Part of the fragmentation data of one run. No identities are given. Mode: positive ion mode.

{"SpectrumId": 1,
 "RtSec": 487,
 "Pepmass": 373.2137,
 "Mz": [147.083,159.080,161.097,163.111,187.111,189.090,199.111,227.142,253.122,267.175,271.132,277.158,283.166,285.184,295.169,296.172,313.180,314.182,337.176,355.190],
 "height": [5,7,11,5,4,14,9,7,6,10,5,6,5,4,51,11,100,20,8,6]}

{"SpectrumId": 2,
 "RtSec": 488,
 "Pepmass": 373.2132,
 "Mz": [147.078,159.082,161.096,173.096,187.110,189.091,199.111,211.113,227.145,253.122,255.137,267.174,277.155,285.186,295.169,296.173,313.180,314.182,315.183,337.176,355.189],
 "height": [5,5,12,5,5,18,6,6,6,8,4,10,6,7,53,10,100,20,4,4,6]}

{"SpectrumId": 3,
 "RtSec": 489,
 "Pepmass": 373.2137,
 "Mz": [159.081,161.097,173.095,189.092,199.113,201.127,211.114,225.128,227.143,253.126,267.176,268.180,277.160,295.170,296.170,313.179,314.183],
 "height": [5,12,5,14,6,5,5,5,5,7,16,4,9,52,8,100,15]}

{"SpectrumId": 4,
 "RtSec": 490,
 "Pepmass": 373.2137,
 "Mz": [121.102,147.081,161.096,163.111,189.091,199.113,205.119,211.113,225.131,227.143,243.136,253.121,267.177,271.132,277.159,285.186,295.169,296.170,313.181,314.182,337.180,355.191],
 "height": [5,4,13,8,17,4,4,6,7,7,5,8,13,5,9,5,48,10,100,26,6,6]}

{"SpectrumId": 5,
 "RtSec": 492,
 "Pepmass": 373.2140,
 "Mz": [121.099,147.080,161.095,187.115,189.088,199.111,211.112,227.144,243.139,253.123,267.176,277.158,285.187,295.168,296.169,313.180,314.182,315.187,337.183,355.193],
 "height": [5,6,9,5,11,5,5,5,4,7,7,7,9,50,11,100,24,6,5,5]}

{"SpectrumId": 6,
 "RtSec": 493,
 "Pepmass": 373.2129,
 "Mz": [123.078,147.080,159.081,161.098,163.114,171.078,187.114,189.091,199.111,211.117,227.143,249.167,253.123,257.117,267.177,277.157,285.187,295.169,296.177,313.180,314.184,337.183],
 "height": [4,5,7,18,5,4,5,13,8,5,11,4,10,5,18,10,9,54,8,100,23,7]}

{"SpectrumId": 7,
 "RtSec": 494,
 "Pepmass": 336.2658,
 "Mz": [224.128,225.132,321.231],
 "height": [100,13,7]}

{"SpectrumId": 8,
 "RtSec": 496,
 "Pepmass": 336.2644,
 "Mz": [224.128,225.136],
 "height": [100,12]}

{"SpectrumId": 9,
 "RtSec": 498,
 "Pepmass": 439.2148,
 "Mz": [208.098,304.069,398.176,399.181,400.167,416.184,416.234,417.192,418.187,419.191],
 "height": [6,15,12,5,5,100,7,25,41,6]}

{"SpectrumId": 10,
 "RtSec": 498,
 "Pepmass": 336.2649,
 "Mz": [224.130,225.133],
 "height": [100,8]}

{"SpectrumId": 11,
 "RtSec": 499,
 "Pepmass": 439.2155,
 "Mz": [239.149,304.060,306.051,398.172,416.188,417.191,418.185],
 "height": [6,7,5,16,100,27,26]}

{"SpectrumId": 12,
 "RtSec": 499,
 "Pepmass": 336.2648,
 "Mz": [224.129,225.133],
 "height": [100,11]}

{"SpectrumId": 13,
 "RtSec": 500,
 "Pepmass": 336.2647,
 "Mz": [224.129,225.129],
 "height": [100,13]}

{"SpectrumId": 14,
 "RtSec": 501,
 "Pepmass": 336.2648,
 "Mz": [224.129,225.133],
 "height": [100,15]}

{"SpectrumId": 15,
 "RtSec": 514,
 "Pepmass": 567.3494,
 "Mz": [107.050,107.085,135.080,149.096,163.075,163.109,164.080,177.127,243.132,255.139,267.175,277.157,285.150,285.187,295.170,296.171,313.143,313.180,314.181,337.178,355.190,356.194],
 "height": [8,13,7,4,88,8,12,16,5,17,12,7,5,6,37,6,5,100,27,6,59,11]}

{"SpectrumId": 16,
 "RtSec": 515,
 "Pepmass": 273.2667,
 "Mz": [81.069,95.084,105.066,107.084,109.100,121.100,123.117,135.116,149.132,150.133,151.146,152.933,161.132,163.148,170.943,177.164,178.168,189.165,191.181,203.178,212.966,217.194],
 "height": [7,16,6,7,42,19,25,23,100,9,7,7,11,62,6,23,5,33,11,25,15,34]}

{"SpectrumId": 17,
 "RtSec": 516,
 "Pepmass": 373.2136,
 "Mz": [159.078,161.093,163.111,173.099,189.093,211.112,213.130,227.142,253.126,255.140,267.179,271.159,277.158,283.170,295.169,296.171,313.178,313.250,314.184,314.248,315.196],
 "height": [4,12,6,4,10,6,4,8,6,4,13,4,12,4,46,8,100,30,17,4,5]}

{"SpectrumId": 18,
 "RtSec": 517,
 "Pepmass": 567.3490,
 "Mz": [83.084,107.084,135.080,149.094,163.075,163.110,164.078,177.127,191.106,253.125,255.137,267.173,285.182,295.169,296.169,313.139,313.179,313.230,314.184,337.181,355.191,356.193],
 "height": [4,15,16,5,100,12,10,12,6,4,14,12,4,31,6,4,97,6,21,10,55,12]}

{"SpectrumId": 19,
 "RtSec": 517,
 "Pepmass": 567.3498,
 "Mz": [107.049,107.087,135.081,149.095,163.076,163.113,164.080,177.128,191.106,199.110,225.127,253.124,255.140,267.174,285.186,295.168,296.176,313.180,314.183,337.180,355.190,356.192],
 "height": [7,9,12,5,100,7,9,10,5,5,6,4,12,10,5,26,8,95,22,8,58,12]}

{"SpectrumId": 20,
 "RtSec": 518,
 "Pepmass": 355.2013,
 "Mz": [107.084,107.100,109.099,117.070,135.082,149.096,163.075,163.110,164.079,225.133,243.132,253.121,267.176,271.128,295.165,313.183,313.215,314.179,336.187,337.171,338.182,353.264],
 "height": [19,14,12,11,17,17,100,12,16,11,11,16,17,12,26,62,12,15,14,27,13,15]}

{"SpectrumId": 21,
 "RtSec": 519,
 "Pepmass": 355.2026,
 "Mz": [107.085,111.077,117.074,135.080,136.091,149.095,159.079,163.076,163.111,164.078,213.136,225.131,243.140,255.139,267.178,268.179,271.140,295.172,313.179,335.171,337.177,353.267],
 "height": [13,7,12,30,8,7,8,100,20,18,10,11,10,11,15,6,13,50,52,13,24,12]}

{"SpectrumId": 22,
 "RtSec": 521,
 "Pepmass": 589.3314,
 "Mz": [163.074,267.178,295.171,296.172,313.180,335.160,336.164,395.184,396.189,529.293,530.297],
 "height": [5,6,13,5,12,100,20,31,8,14,7]}

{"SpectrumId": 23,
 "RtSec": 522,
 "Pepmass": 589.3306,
 "Mz": [267.171,295.173,296.174,313.179,314.193,335.162,335.215,336.165,374.209,395.182,396.187,529.288,530.292],
 "height": [8,14,10,8,4,100,5,19,6,37,12,20,5]}

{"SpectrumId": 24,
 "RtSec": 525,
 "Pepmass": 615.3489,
 "Mz": [203.148,204.151,267.174,295.172,296.176,313.177,314.184,317.154,335.162,336.166,373.202,395.182,396.181,397.197],
 "height": [6,6,4,13,5,9,6,13,99,22,5,100,24,4]}

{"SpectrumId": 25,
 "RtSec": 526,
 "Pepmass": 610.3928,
 "Mz": [107.049,133.065,147.082,159.081,183.117,189.090,203.144,204.148,267.175,277.158,295.170,296.174,313.180,314.183,337.179,355.188,373.201,374.202],
 "height": [9,20,6,5,4,10,37,4,6,13,84,21,100,21,8,13,44,11]}

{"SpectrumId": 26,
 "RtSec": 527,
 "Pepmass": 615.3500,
 "Mz": [243.133,295.168,313.185,317.150,335.162,336.166,395.183,396.188],
 "height": [6,7,4,17,100,16,82,22]}

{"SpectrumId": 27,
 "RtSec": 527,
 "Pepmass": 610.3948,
 "Mz": [107.050,109.100,133.065,147.080,161.096,189.092,203.143,204.146,225.125,249.165,253.123,267.174,277.159,295.170,296.173,313.180,314.183,337.180,355.188,373.202,374.203],
 "height": [10,5,26,8,6,8,41,8,4,4,5,8,15,100,23,98,19,6,9,39,11]}

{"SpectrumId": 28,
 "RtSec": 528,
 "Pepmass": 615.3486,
 "Mz": [243.133,295.168,313.182,317.152,335.162,336.166,395.183,396.185,397.186],
 "height": [6,10,11,16,100,18,94,21,4]}

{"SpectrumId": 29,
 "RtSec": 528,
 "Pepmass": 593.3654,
 "Mz": [107.049,121.101,133.065,163.112,189.092,199.115,203.143,253.121,267.176,277.158,285.185,295.171,296.172,297.145,313.180,314.184,315.190,337.184,355.189,356.196,373.201,374.207],
 "height": [8,13,11,5,11,5,13,4,7,11,5,60,19,5,100,22,4,13,17,6,42,8]}

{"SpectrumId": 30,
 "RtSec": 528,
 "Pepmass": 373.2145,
 "Mz": [147.081,159.081,161.097,173.096,187.112,189.091,199.112,201.128,211.112,225.128,227.144,253.123,267.176,271.134,277.159,285.185,295.170,296.173,313.181,314.184,337.180,355.189],
 "height": [5,8,17,4,6,18,8,4,7,6,7,9,14,6,11,8,57,12,100,26,5,5]}

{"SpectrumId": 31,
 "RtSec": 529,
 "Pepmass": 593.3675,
 "Mz": [107.049,121.101,133.066,161.098,189.091,199.110,203.143,253.124,267.176,277.160,285.183,295.169,296.173,297.162,313.180,314.184,337.179,355.190,356.195,373.201,374.203,591.329],
 "height": [5,14,12,6,13,7,9,6,11,12,6,81,15,5,100,25,11,20,5,58,11,5]}

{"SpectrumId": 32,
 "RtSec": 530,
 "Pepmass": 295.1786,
 "Mz": [95.085,172.085,175.109,195.078,199.115,207.119,209.097,221.131,223.109,225.125,235.109,237.126,249.165,250.177,251.140,253.121,262.139,265.160,267.177,268.181,277.160,278.165],
 "height": [15,17,14,16,18,15,20,25,26,46,15,16,26,21,68,13,24,29,31,16,100,14]}

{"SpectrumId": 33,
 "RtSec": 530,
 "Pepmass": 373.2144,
 "Mz": [147.081,159.080,161.096,163.112,173.096,187.112,189.091,199.112,211.112,225.129,227.143,253.123,267.175,271.132,277.159,285.184,295.170,296.173,313.181,314.183,337.179,355.191],
 "height": [5,9,15,5,5,5,20,7,7,6,7,9,14,6,12,8,59,13,100,24,5,5]}

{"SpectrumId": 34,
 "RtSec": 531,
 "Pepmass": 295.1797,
 "Mz": [131.084,145.102,161.093,183.115,187.113,197.093,199.113,206.103,211.109,220.124,221.096,223.116,225.126,239.145,249.162,251.149,253.121,253.145,262.132,265.160,267.173,277.159],
 "height": [24,27,38,31,34,23,22,27,30,24,26,23,75,23,69,59,30,27,37,53,62,100]}

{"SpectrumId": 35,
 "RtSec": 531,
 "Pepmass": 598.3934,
 "Mz": [107.048,161.097,183.118,189.091,191.143,192.147,253.123,267.174,277.161,295.170,296.173,313.179,314.184,337.179,355.190,373.200,374.204],
 "height": [20,4,4,8,61,10,5,6,14,97,20,100,22,7,10,42,10]}

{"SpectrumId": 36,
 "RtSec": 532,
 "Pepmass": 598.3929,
 "Mz": [107.048,161.097,183.117,189.089,191.143,192.147,267.174,277.159,295.170,296.174,313.180,314.184,337.179,355.190,373.201,374.203],
 "height": [20,7,4,7,61,6,8,15,97,25,100,21,8,9,47,12]}

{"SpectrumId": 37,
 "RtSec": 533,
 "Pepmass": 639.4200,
 "Mz": [109.104,121.065,133.067,177.091,183.116,189.086,191.142,203.147,233.109,237.125,253.121,277.158,295.171,296.176,313.179,327.159,339.176,357.190,357.223,358.188,373.215,374.219],
 "height": [13,15,14,20,15,20,18,61,12,12,14,19,100,28,30,16,39,18,13,14,15,22]}

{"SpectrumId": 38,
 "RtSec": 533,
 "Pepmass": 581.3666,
 "Mz": [97.107,107.048,119.089,121.100,161.095,189.093,191.144,225.132,227.143,267.177,277.157,285.182,295.171,296.171,297.156,313.179,314.183,337.180,355.189,356.194,373.201,374.204],
 "height": [4,17,4,11,7,11,32,5,4,5,13,5,94,15,8,100,29,20,15,7,48,10]}

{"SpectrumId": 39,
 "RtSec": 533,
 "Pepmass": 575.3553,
 "Mz": [107.049,109.101,133.065,134.070,147.082,203.144,204.147,211.099,277.158,295.169,296.173,313.181,314.180],
 "height": [23,10,47,5,7,57,9,5,11,100,18,42,8]}

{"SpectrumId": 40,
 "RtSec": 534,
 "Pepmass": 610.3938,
 "Mz": [107.049,109.101,133.064,147.081,161.097,183.119,189.091,203.143,204.147,253.123,267.175,277.159,295.170,296.172,313.180,314.182,337.181,355.190,373.201,374.204],
 "height": [13,6,23,6,7,4,10,40,6,5,8,15,100,23,100,21,8,10,46,12]}

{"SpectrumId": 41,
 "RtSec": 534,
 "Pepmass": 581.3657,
 "Mz": [107.049,121.102,161.096,163.077,163.112,187.114,189.089,191.142,211.112,227.147,253.118,267.176,277.159,295.170,296.173,313.179,314.182,337.179,338.182,355.191,373.201,374.206],
 "height": [14,13,5,4,5,5,6,22,5,5,4,7,12,67,22,100,26,12,5,18,43,7]}

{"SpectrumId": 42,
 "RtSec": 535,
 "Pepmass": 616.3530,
 "Mz": [243.137,295.169,313.183,317.151,335.162,336.164,395.182,396.186],
 "height": [10,13,9,15,100,20,89,21]}

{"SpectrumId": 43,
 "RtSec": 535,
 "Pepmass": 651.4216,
 "Mz": [97.067,107.045,119.083,133.064,175.150,203.146,232.098,267.176,268.179,277.157,295.172,313.173,325.179,338.182,339.179,345.215,356.185,357.192,401.191,416.216,417.210,649.332],
 "height": [15,19,22,24,15,75,16,21,17,24,100,18,15,26,100,17,51,68,18,20,25,15]}

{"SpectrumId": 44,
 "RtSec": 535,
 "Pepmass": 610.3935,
 "Mz": [107.048,109.101,133.064,147.081,161.096,183.117,189.091,203.143,204.147,253.123,267.175,277.159,295.170,296.173,313.181,314.183,337.182,355.190,373.201,374.205],
 "height": [13,6,29,7,5,4,11,37,4,6,7,15,96,21,100,22,8,10,43,10]}

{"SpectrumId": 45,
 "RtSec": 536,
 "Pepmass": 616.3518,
 "Mz": [243.136,295.171,313.181,317.150,335.162,336.164,395.182,396.185,397.189],
 "height": [8,9,5,13,100,25,92,25,5]}

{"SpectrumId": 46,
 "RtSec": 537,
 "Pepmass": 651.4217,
 "Mz": [72.088,119.059,137.100,145.097,167.106,171.100,203.145,230.122,241.131,249.162,277.158,295.171,313.178,337.176,338.177,339.177,355.184,356.193,357.188,373.204,416.220,417.215],
 "height": [13,11,13,11,10,12,31,10,21,13,18,100,54,28,27,83,15,26,63,13,31,28]}

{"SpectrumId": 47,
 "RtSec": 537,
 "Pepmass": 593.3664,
 "Mz": [121.101,133.065,147.080,159.082,161.097,163.112,189.092,203.143,227.144,253.123,267.175,277.158,285.183,295.170,296.173,297.149,313.181,314.183,337.180,355.191,373.201,374.204],
 "height": [17,10,4,4,7,7,10,9,4,4,8,11,4,61,14,6,100,23,15,17,45,12]}

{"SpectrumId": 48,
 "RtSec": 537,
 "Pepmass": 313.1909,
 "Mz": [93.067,107.084,119.086,121.101,147.082,159.080,161.096,163.112,173.098,187.113,199.113,211.113,225.128,227.144,253.162,257.119,267.176,271.132,277.159,285.185,295.169,296.175],
 "height": [19,19,26,80,30,37,43,34,30,21,27,28,39,19,22,19,52,19,21,24,100,19]}

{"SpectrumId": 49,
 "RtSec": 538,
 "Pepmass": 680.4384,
 "Mz": [88.075,203.142,295.169,313.180,373.203],
 "height": [100,8,12,15,10]}

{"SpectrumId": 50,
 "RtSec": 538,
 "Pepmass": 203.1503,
 "Mz": [91.053,105.068,107.049,129.070,133.066,134.068,147.080],
 "height": [9,31,46,5,100,12,20]}

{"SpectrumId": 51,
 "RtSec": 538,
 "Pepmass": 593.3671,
 "Mz": [107.048,121.101,133.065,147.080,161.097,163.112,189.091,203.144,267.175,277.160,285.186,295.170,296.173,297.150,313.181,314.184,337.180,355.191,373.201,374.204],
 "height": [5,16,11,4,7,6,10,9,9,10,5,63,14,7,100,22,18,21,47,10]}

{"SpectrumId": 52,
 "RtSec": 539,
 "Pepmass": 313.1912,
 "Mz": [93.069,119.086,121.101,122.104,143.086,147.079,159.081,161.096,163.111,173.098,173.134,187.113,199.113,211.112,225.129,227.144,253.119,253.158,267.174,271.131,277.162,295.169],
 "height": [31,38,94,20,21,37,44,39,35,24,29,32,47,33,40,28,26,31,70,23,35,100]}

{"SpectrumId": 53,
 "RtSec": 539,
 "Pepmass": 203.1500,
 "Mz": [91.057,105.069,107.049,108.054,119.084,133.065,134.068,147.081,161.095],
 "height": [6,18,42,5,9,100,12,20,5]}

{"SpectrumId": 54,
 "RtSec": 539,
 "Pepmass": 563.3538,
 "Mz": [97.101,107.048,183.118,191.143,192.147,277.161,295.170,296.172,313.179,314.185],
 "height": [6,32,6,100,13,9,85,16,47,8]}

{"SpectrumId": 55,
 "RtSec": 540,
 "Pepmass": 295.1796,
 "Mz": [171.080,173.097,183.118,187.111,193.099,197.096,199.111,207.116,211.112,225.130,234.137,239.108,247.111,249.128,249.164,251.143,253.120,262.136,265.157,267.172,268.176,277.159],
 "height": [16,17,31,19,15,19,32,30,36,59,19,18,16,20,42,30,21,19,35,28,21,100]}

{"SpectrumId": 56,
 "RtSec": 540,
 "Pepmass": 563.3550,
 "Mz": [97.099,107.049,183.118,191.144,192.146,267.173,277.160,295.170,296.174,313.181,314.183],
 "height": [5,31,8,100,15,5,13,83,22,52,9]}

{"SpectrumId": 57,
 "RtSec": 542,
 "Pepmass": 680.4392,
 "Mz": [88.075,133.065,203.141,295.169,296.171,313.181,314.187,373.202],
 "height": [100,4,7,14,5,12,4,8]}

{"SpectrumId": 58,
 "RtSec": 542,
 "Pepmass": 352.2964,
 "Mz": [107.084,121.101,123.116,125.062,139.077,149.096,163.111,167.107,177.165,181.123,182.127,253.122,257.227,258.232,267.174,275.239,277.158,285.222,295.171,303.232,313.181,317.250],
 "height": [11,59,7,9,7,30,6,16,7,100,14,8,29,8,7,15,8,24,22,9,44,9]}

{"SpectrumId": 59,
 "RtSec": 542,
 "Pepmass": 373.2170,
 "Mz": [147.081,159.081,161.097,187.113,189.092,199.112,211.113,225.128,227.143,253.123,267.176,271.133,277.159,285.185,295.171,296.174,313.182,314.185],
 "height": [4,5,11,4,14,6,6,5,6,6,11,5,9,6,47,10,100,17]}

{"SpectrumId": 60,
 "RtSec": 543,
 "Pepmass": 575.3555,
 "Mz": [107.049,109.101,133.065,134.067,147.080,175.149,183.117,203.144,204.147,267.175,277.159,295.170,296.173,313.180,314.185],
 "height": [23,7,51,5,12,5,7,65,10,5,12,100,24,46,11]}

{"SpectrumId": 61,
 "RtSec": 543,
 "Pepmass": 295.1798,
 "Mz": [159.082,183.115,187.114,197.091,199.114,209.104,211.109,219.118,225.128,235.118,235.145,237.130,239.108,249.163,251.139,253.126,253.158,262.137,265.160,267.174,277.159,278.158],
 "height": [16,20,19,22,22,16,24,19,62,18,24,20,21,46,29,31,17,30,42,65,100,17]}

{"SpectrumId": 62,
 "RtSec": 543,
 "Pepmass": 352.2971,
 "Mz": [81.069,107.084,109.100,121.100,123.114,125.060,135.118,149.096,161.096,167.106,181.122,182.126,253.125,257.227,267.177,275.236,277.158,285.222,295.169,303.231,313.181,317.248],
 "height": [14,22,8,65,10,11,8,34,10,33,100,10,8,31,8,11,8,27,29,15,39,20]}

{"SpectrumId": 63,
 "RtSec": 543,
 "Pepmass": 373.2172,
 "Mz": [147.081,159.081,161.097,187.113,189.092,199.113,211.112,225.128,227.144,253.124,267.175,271.134,277.159,285.186,295.171,296.173,313.183,314.185],
 "height": [4,7,13,4,14,6,5,4,6,7,11,4,9,7,47,10,100,17]}

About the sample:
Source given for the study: eudicotyledons
Mass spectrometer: Maxis II q-TOF
Preparation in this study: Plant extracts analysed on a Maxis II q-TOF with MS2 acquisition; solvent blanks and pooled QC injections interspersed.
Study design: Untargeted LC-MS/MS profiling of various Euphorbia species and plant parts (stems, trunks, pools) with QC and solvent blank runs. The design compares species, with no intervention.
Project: Various plant parts
Repository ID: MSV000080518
